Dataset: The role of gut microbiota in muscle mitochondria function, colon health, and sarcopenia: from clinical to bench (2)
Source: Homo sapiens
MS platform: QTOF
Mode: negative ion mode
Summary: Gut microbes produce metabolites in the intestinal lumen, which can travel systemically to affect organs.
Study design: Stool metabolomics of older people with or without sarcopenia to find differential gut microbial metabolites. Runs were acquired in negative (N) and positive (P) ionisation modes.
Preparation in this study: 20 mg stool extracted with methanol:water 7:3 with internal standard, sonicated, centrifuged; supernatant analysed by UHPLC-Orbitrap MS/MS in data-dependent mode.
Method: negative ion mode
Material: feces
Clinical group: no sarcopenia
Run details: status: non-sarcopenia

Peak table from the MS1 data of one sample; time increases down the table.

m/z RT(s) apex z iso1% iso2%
171.030 108 4.9e2 - - -
384.934 108 3.8e2 - - -
288.935 108 3.1e2 - - -
125.874 109 1.1e3 - - -
103.055 109 6.4e2 - - -
284.021 109 6.3e2 - - -
246.075 109 5.0e2 - - -
254.975 109 4.3e2 - - -
326.910 109 4.3e2 - - -
324.913 109 4.0e2 - - -
198.077 109 3.7e2 - - -
288.155 109 3.6e2 - - -
117.020 109 5.4e2 - - -
258.143 109 4.7e2 - - -
202.072 109 4.6e2 - - -
215.054 109 4.1e2 - - -
258.062 110 3.7e2 - - -
123.902 110 3.3e2 - - -
122.894 111 1.1e3 - - -
243.897 111 4.9e2 - - -
165.041 111 2.9e2 - - -
225.930 111 6.8e2 - - -
59.015 111 3.0e2 - - -
187.109 112 5.5e2 - - -
245.895 112 2.8e2 - - -
108.046 112 9.6e2 - - -
227.904 112 3.4e2 - - -
141.017 112 3.4e2 - - -
222.952 112 3.1e2 - - -
955.966 112 3.0e2 - - -
241.082 113 8.1e2 - - -
312.876 113 5.0e2 - - -
201.889 113 5.0e2 - - -
145.862 113 4.0e2 - - -
223.845 113 4.0e2 - - -
210.901 113 3.2e2 - - -
316.151 113 2.7e2 - - -
201.124 114 6.8e2 - - -
372.129 114 6.4e2 - - -
259.129 114 6.2e2 - - -
231.135 114 3.7e2 - - -
314.874 114 3.6e2 - - -
198.078 114 3.0e2 - - -
240.051 114 8.1e2 - - -
124.041 114 3.2e2 - - -
197.903 114 3.1e2 - - -
161.082 115 3.8e2 - - -
223.846 115 4.4e2 - - -
384.934 115 3.9e2 - - -
214.880 115 2.4e2 - - -
175.062 116 7.9e2 - - -
288.156 116 3.7e2 - - -
173.045 116 1.2e3 - - -
215.057 116 3.0e2 - - -
105.002 117 6.3e2 - - -
124.891 117 2.9e2 - - -
393.893 117 2.7e2 - - -
283.039 117 1.0e3 - - -
115.041 118 6.2e2 - - -
168.887 118 9.3e2 - - -
90.986 118 3.5e2 - - -
358.976 119 4.3e2 - - -
259.082 119 3.1e2 - - -
258.145 119 4.0e2 - - -
203.886 120 3.4e2 - - -
230.103 120 4.6e2 - - -
270.098 121 8.7e2 - - -
188.036 121 7.8e2 - - -
255.899 121 2.4e2 - - -
87.046 121 1.1e3 - - -
229.155 121 5.8e2 - - -
277.119 121 3.8e2 - - -
259.129 122 1.2e3 - - -
318.923 122 2.9e2 - - -
342.968 123 6.5e2 - - -
378.944 123 5.2e2 - - -
238.072 123 3.7e2 - - -
271.093 123 3.1e2 - - -
380.941 123 7.0e2 - - -
306.991 123 6.9e2 - - -
146.083 123 6.4e2 - - -
88.041 123 4.7e2 - - -
344.965 123 3.6e2 - - -
271.014 123 3.3e2 - - -
89.025 123 3.0e2 - - -
187.061 123 2.6e2 - - -
281.099 124 5.1e2 - - -
290.123 125 3.3e2 - - -
233.102 125 4.0e2 - - -
130.943 125 3.9e2 - - -
227.903 125 3.0e2 - - -
222.952 126 4.9e2 - - -
201.835 126 4.5e2 - - -
157.014 126 3.6e2 - - -
395.134 126 3.0e2 - - -
346.162 126 3.0e2 - - -
210.900 126 4.2e2 - - -
364.150 126 3.4e2 - - -
293.150 127 4.7e2 - - -
180.831 127 2.7e2 - - -
271.129 127 5.0e2 - - -
189.858 128 3.7e2 - - -
269.066 128 3.2e2 - - -
117.056 129 9.7e2 - - -
241.920 129 4.5e2 - - -
97.961 129 3.3e2 - - -
185.046 129 2.4e2 - - -
285.055 130 6.1e2 - - -
270.098 130 4.1e2 - - -
316.151 130 3.3e2 - - -
59.015 130 4.1e2 - - -
236.056 131 1.0e3 - - -
314.124 131 7.2e2 - - -
291.988 131 5.0e2 - - -
214.880 131 3.6e2 - - -
184.884 131 3.6e2 - - -
175.098 132 4.9e2 - - -
269.114 132 4.2e2 - - -
229.071 132 5.8e2 - - -
393.118 132 4.5e2 - - -
231.087 132 3.1e2 - - -
115.040 133 3.1e2 - - -
194.130 133 5.4e2 - - -
384.934 133 4.5e2 - - -
186.023 134 1.1e3 - - -
187.061 134 5.2e2 - - -
777.265 134 5.1e2 - - -
253.119 134 4.6e2 - - -
113.025 134 4.0e2 - - -
233.102 135 5.0e2 - - -
393.893 135 3.5e2 - - -
117.035 136 6.8e2 - - -
251.031 136 6.5e2 - - -
297.108 136 4.7e2 - - -
176.035 136 3.8e2 - - -
159.032 136 1.0e3 - - -
285.036 136 4.5e2 - - -
143.071 136 3.2e2 - - -
263.069 136 3.1e2 - - -
364.871 137 4.8e2 - - -
222.041 137 4.4e2 - - -
227.140 137 6.3e2 - - -
94.030 137 4.8e2 - - -
210.078 137 4.6e2 - - -
221.057 137 3.4e2 - - -
285.108 137 3.1e2 - - -
198.077 138 8.7e2 - - -
346.900 138 8.2e2 - - -
136.077 138 4.8e2 - - -
99.009 138 4.3e2 - - -
344.903 139 9.0e2 - - -
112.041 139 5.3e2 - - -
453.197 140 6.7e2 - - -
211.047 140 4.9e2 - - -
180.030 140 4.3e2 - - -
130.944 140 3.2e2 - - -
983.990 140 2.3e2 - - -
233.101 140 3.0e2 - - -
124.891 140 2.5e2 - - -
253.119 141 8.6e2 - - -
173.081 141 3.8e2 - - -
216.124 141 8.9e2 - - -
123.045 141 3.1e2 - - -
293.114 142 4.0e2 - - -
129.056 143 1.1e3 - - -
117.055 143 3.2e2 - - -
307.889 144 5.9e2 - - -
83.050 144 1.1e3 - - -
85.066 144 8.4e2 - - -
229.155 144 7.6e2 - - -
271.912 144 5.8e2 - - -
81.035 144 4.5e2 - - -
113.061 144 4.1e2 - - -
255.936 145 1.1e3 - - -
257.933 145 6.5e2 - - -
293.909 145 5.9e2 - - -
291.912 145 5.0e2 - - -
305.891 145 4.6e2 - - -
167.034 145 4.9e2 - - -
185.082 145 2.8e2 - - -
200.030 146 1.0e3 - - -
115.040 146 3.4e2 - - -
321.028 147 4.0e2 - - -
158.082 147 3.8e2 - - -
269.066 148 6.1e2 - - -
243.897 148 3.7e2 - - -
203.832 148 3.6e2 - - -
170.884 149 5.3e2 - - -
223.843 149 4.9e2 - - -
222.830 149 6.8e2 - - -
141.017 149 4.7e2 - - -
99.045 150 4.8e2 - - -
337.103 150 3.6e2 - - -
258.052 151 5.6e2 - - -
269.915 151 8.0e2 - - -
222.077 151 6.2e2 - - -
305.891 151 4.4e2 - - -
514.891 151 2.2e2 - - -
307.887 152 4.1e2 - - -
174.020 152 2.9e2 - - -
358.197 152 2.6e2 - - -
197.903 153 3.2e2 - - -
453.198 153 7.6e2 - - -
217.071 154 7.0e2 - - -
192.958 154 6.0e2 - - -
397.150 155 5.2e2 - - -
195.933 155 5.0e2 - - -
271.083 155 4.1e2 - - -
193.816 155 3.0e2 - - -
360.109 156 3.5e2 - - -
189.077 156 9.4e2 - - -
158.847 157 2.5e2 - - -
187.061 157 5.4e2 - - -
243.171 157 4.9e2 - - -
223.843 158 5.0e2 - - -
214.880 158 2.6e2 - - -
224.826 158 5.4e2 - - -
267.095 158 2.8e2 - - -
379.137 159 3.5e2 - - -
177.845 159 5.8e2 - - -
145.862 159 4.1e2 - - -
290.070 160 9.5e2 - - -
267.090 160 7.3e2 - - -
243.896 161 4.1e2 - - -
514.893 161 3.5e2 - - -
162.807 161 2.9e2 - - -
189.858 162 4.4e2 - - -
363.072 162 3.9e2 - - -
521.255 162 5.2e2 - - -
239.103 162 4.8e2 - - -
215.084 162 4.4e2 - - -
233.103 162 3.2e2 - - -
209.949 163 5.0e2 - - -
101.061 163 4.9e2 - - -
307.166 163 4.2e2 - - -
145.051 163 1.1e3 - - -
712.361 163 3.9e2 - - -
119.037 163 3.0e2 - - -
393.892 163 2.4e2 - - -
169.077 164 9.0e2 - - -
357.214 164 3.3e2 - - -
870.430 164 8.1e2 - - -
312.075 164 5.9e2 - - -
339.093 165 6.4e2 - - -
184.882 165 2.8e2 - - -
203.092 165 1.2e3 - - -
316.187 165 1.1e3 - - -
178.054 165 5.9e2 - - -
185.082 165 3.0e2 - - -
243.171 166 8.6e2 - - -
220.062 166 6.2e2 - - -
94.031 166 3.7e2 - - -
137.061 167 4.6e2 - - -
181.050 167 4.5e2 - - -
276.054 168 4.6e2 - - -
427.161 168 4.1e2 - - -
194.045 169 9.4e2 - - -
121.029 169 1.1e3 - - -
428.250 169 4.9e2 - - -
347.123 169 3.6e2 - - -
212.092 170 7.1e2 - - -
374.930 170 5.5e2 - - -
224.056 170 4.4e2 - - -
236.056 170 4.1e2 - - -
223.064 170 3.2e2 - - -
372.933 170 6.6e2 - - -
220.846 170 3.2e2 - - -
307.888 170 3.1e2 - - -
165.020 171 8.9e2 - - -
123.033 171 5.9e2 - - -
342.887 171 5.6e2 - - -
245.093 171 7.7e2 - - -
215.129 171 4.2e2 - - -
281.101 172 6.1e2 - - -
348.006 172 5.8e2 - - -
113.061 172 5.6e2 - - -
233.102 172 5.0e2 - - -
358.198 172 3.5e2 - - -
197.903 172 3.5e2 - - -
217.852 172 3.0e2 - - -
130.943 172 2.9e2 - - -
197.118 172 6.6e2 - - -
286.177 172 4.9e2 - - -
614.313 173 4.7e2 - - -
243.898 173 3.5e2 - - -
247.118 173 2.5e2 - - -
281.069 173 5.4e2 - - -
187.098 173 5.1e2 - - -
378.918 173 3.9e2 - - -
59.015 175 5.2e2 - - -
171.093 176 7.5e2 - - -
232.119 176 6.6e2 - - -
197.903 176 2.5e2 - - -
396.176 176 4.8e2 - - -
813.408 177 5.2e2 - - -
170.082 177 4.8e2 - - -
289.164 177 3.1e2 - - -
160.041 177 7.4e2 - - -
261.126 177 4.7e2 - - -
124.891 177 2.4e2 - - -
455.096 178 8.8e2 - - -
349.139 178 6.2e2 - - -
201.023 178 4.7e2 - - -
251.030 178 4.5e2 - - -
209.949 178 3.9e2 - - -
195.933 178 3.7e2 - - -
393.892 178 2.8e2 - - -
279.859 178 6.9e2 - - -
193.816 178 2.7e2 - - -
187.861 179 6.6e2 - - -
281.855 179 6.2e2 - - -
236.093 179 4.8e2 - - -
220.846 179 3.2e2 - - -
955.969 179 3.3e2 - - -
154.061 180 5.3e2 - - -
243.171 180 5.1e2 - - -
333.117 180 3.5e2 - - -
477.103 181 3.8e2 - - -
189.858 181 3.8e2 - - -
137.025 181 4.8e2 - - -
347.918 182 1.1e3 - - -
250.072 182 8.6e2 - - -
303.144 182 5.1e2 - - -
93.035 182 5.1e2 - - -
341.070 182 4.2e2 - - -
268.059 182 9.8e2 - - -
225.113 182 9.1e2 - - -
241.041 182 5.9e2 - - -
82.071 182 5.4e2 - - -
403.934 182 3.9e2 - - -
395.134 182 3.2e2 - - -
303.032 183 7.3e2 - - -
265.084 183 4.1e2 - - -
383.182 183 3.7e2 - - -
370.941 183 3.1e2 - - -
363.119 184 9.2e2 - - -
95.050 184 9.1e2 - - -
323.901 184 7.5e2 - - -
279.015 184 6.1e2 - - -
307.086 184 4.4e2 - - -
260.008 185 9.4e2 - - -
379.150 185 6.7e2 - - -
294.981 185 6.7e2 - - -
244.043 185 6.4e2 - - -
243.124 185 4.2e2 - - -
185.108 185 3.3e2 - - -
209.046 185 8.5e2 - - -
245.035 185 6.5e2 - - -
349.140 185 6.4e2 - - -
347.124 185 3.0e2 - - -
261.134 186 5.7e2 - - -
241.107 186 2.8e2 - - -
199.060 186 5.4e2 - - -
97.961 186 3.3e2 - - -
151.040 187 6.3e2 - - -
85.066 187 4.4e2 - - -
107.051 187 2.9e2 - - -
397.186 187 7.8e2 - - -
158.082 187 4.4e2 - - -
393.892 187 3.0e2 - - -
259.155 188 3.8e2 - - -
109.030 188 3.7e2 - - -
160.811 188 3.2e2 - - -
141.017 188 4.8e2 - - -
181.839 188 2.7e2 - - -
201.888 189 4.6e2 - - -
170.884 189 4.2e2 - - -
195.933 189 4.2e2 - - -
269.914 189 2.9e2 - - -
203.887 189 2.6e2 - - -
255.088 190 1.1e3 - - -
375.130 190 7.6e2 - - -
209.949 190 6.0e2 - - -
411.107 190 9.2e2 - - -
438.127 190 6.8e2 - - -
198.906 190 3.2e2 - - -
243.897 191 4.5e2 - - -
306.167 191 3.1e2 - - -
516.212 192 9.0e2 - - -
192.958 192 5.9e2 - - -
220.061 192 3.8e2 - - -
166.866 192 3.5e2 - - -
129.056 192 3.0e2 - - -
287.104 193 4.5e2 - - -
117.020 193 4.2e2 - - -
172.098 193 3.8e2 - - -
379.150 194 6.6e2 - - -
347.125 194 4.5e2 - - -
319.139 194 4.3e2 - - -
281.106 195 7.9e2 - - -
197.903 195 3.7e2 - - -
231.069 195 1.2e3 - - -
285.171 195 5.4e2 - - -
162.056 195 4.4e2 - - -
201.835 196 6.1e2 - - -
165.913 196 3.7e2 - - -
241.108 196 7.9e2 - - -
289.129 196 5.7e2 - - -
357.213 196 3.7e2 - - -
203.092 197 8.1e2 - - -
